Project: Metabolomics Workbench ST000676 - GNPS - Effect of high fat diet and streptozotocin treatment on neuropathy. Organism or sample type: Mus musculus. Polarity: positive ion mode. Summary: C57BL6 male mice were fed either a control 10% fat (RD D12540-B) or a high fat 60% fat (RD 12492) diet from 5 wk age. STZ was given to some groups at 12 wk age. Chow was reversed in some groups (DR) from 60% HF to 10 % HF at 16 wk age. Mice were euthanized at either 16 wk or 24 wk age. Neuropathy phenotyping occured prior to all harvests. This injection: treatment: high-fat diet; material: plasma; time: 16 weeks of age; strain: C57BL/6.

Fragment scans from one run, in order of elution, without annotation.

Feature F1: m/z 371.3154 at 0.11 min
peaks = {59.0624: 487, 128.9530: 72, 129.0526: 155, 147.0670: 114, 164.9488: 84, 166.9523: 259, 266.9763: 107, 267.9667: 60, 268.2639: 89, 268.9769: 999, 353.2541: 82, 354.3745: 72, 355.1111: 264, 371.3156: 309}

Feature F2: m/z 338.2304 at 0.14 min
peaks = {59.0624: 999, 60.0660: 168, 60.0839: 130, 101.0643: 40, 149.0230: 69, 205.0836: 32, 214.9582: 42, 256.9550: 31, 256.9664: 123, 279.0456: 41, 279.0952: 46, 279.1592: 70, 280.0989: 57, 321.1973: 36}

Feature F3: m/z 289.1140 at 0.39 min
peaks = {61.9993: 38, 87.9790: 21, 105.0039: 411, 149.0177: 38, 188.0025: 10, 202.1147: 21, 207.0097: 17, 207.0966: 10, 229.0962: 13, 231.0941: 14, 245.1251: 30, 246.1129: 13, 272.0814: 11, 289.1141: 999}

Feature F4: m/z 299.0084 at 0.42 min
peaks = {69.0354: 35, 107.0856: 79, 129.0532: 54, 130.9381: 77, 135.0029: 999, 135.0792: 173, 136.0840: 40, 147.0648: 52, 165.0752: 115, 186.9994: 128, 217.0030: 85, 217.0817: 334, 282.1460: 67, 299.0111: 473}

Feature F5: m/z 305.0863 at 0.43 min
peaks = {120.9772: 999, 140.9350: 85, 222.9339: 68, 223.0285: 68, 223.0893: 85, 223.1412: 509, 245.0574: 119, 245.1151: 115, 245.1328: 94, 247.0586: 67, 260.9314: 64, 261.1089: 83, 263.9924: 56, 288.1847: 97}

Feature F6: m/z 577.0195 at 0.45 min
peaks = {186.9949: 472, 218.9405: 355, 268.9973: 494, 299.1122: 451, 321.1313: 835, 331.0125: 412, 375.0916: 528, 473.0828: 398, 494.9607: 506, 495.0230: 535, 495.1385: 517, 517.0609: 632, 517.1097: 563, 577.0278: 999}

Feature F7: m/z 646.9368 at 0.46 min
peaks = {195.0433: 139, 218.9501: 77, 317.1095: 298, 369.1500: 57, 391.1357: 63, 409.1605: 999, 410.1639: 61, 421.1675: 119, 423.0037: 74, 425.1256: 66, 565.3048: 76, 587.0238: 53, 587.0769: 72, 587.2281: 87}

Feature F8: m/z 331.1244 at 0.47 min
peaks = {104.9926: 967, 271.1033: 999, 331.1247: 602}

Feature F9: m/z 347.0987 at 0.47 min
peaks = {120.9664: 999, 287.0774: 842, 347.0983: 628}

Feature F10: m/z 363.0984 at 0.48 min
peaks = {136.0065: 22, 136.9397: 999, 199.0714: 25, 303.0519: 281, 303.1161: 39, 346.0027: 30, 346.0298: 24}

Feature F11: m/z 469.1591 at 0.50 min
peaks = {243.0161: 20, 243.0753: 226, 337.2565: 10, 355.2612: 95, 373.2767: 70, 391.2892: 26, 396.1110: 12, 407.0957: 12, 409.0547: 11, 409.1644: 113, 411.1662: 13, 451.0860: 11, 452.1753: 15, 469.1619: 999}

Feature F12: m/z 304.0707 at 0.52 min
peaks = {113.0592: 48, 157.0629: 90, 209.1601: 35, 212.2372: 46, 227.1318: 58, 244.1651: 535, 249.1200: 111, 262.9772: 51, 269.2075: 168, 287.0776: 59, 287.1383: 38, 287.1649: 50, 287.2230: 75, 304.0724: 999}
